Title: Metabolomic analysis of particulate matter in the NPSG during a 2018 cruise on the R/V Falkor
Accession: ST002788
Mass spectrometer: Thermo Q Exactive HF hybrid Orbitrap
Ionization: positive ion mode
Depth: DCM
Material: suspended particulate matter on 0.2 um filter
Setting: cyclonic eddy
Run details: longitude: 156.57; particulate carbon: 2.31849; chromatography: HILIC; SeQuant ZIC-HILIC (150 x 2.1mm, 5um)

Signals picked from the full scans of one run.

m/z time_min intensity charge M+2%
225.123 8.25 4.6e4 - -
294.191 8.25 3.4e4 - -
120.024 8.26 5.2e4 - -
228.131 8.26 5.0e4 - -
249.185 8.26 4.3e4 - -
335.189 8.26 4.0e4 - -
299.185 8.26 3.7e4 - -
261.145 8.28 4.4e4 - -
274.129 8.28 4.4e4 - -
271.190 8.28 4.1e4 - -
213.099 8.29 2.9e5 - -
174.113 8.29 2.7e5 - -
194.085 8.29 2.1e5 - -
313.984 8.29 1.1e5 - -
130.063 8.29 1.1e5 - -
385.995 8.29 7.4e4 - -
147.047 8.29 6.9e4 - -
133.101 8.29 6.2e4 - -
163.112 8.29 5.8e4 - -
84.056 8.29 4.8e4 - -
188.092 8.29 4.4e4 - -
383.997 8.31 1.3e5 - -
763.009 8.31 1.2e5 - -
62.019 8.31 5.6e4 - -
492.001 8.31 5.4e4 - -
88.040 8.32 6.5e4 - -
490.004 8.32 6.1e4 - -
182.094 8.32 5.1e4 - -
142.086 8.32 4.7e4 - -
257.102 8.32 4.1e4 - -
275.149 8.32 3.4e4 - -
100.040 8.34 2.7e5 - -
761.011 8.34 2.5e5 - -
394.244 8.34 5.3e4 - -
149.117 8.34 5.2e4 - -
576.032 8.34 5.0e4 - -
85.077 8.34 4.7e4 - -
203.092 8.34 3.9e4 - -
753.023 8.36 1.6e5 - -
765.005 8.37 5.9e4 - -
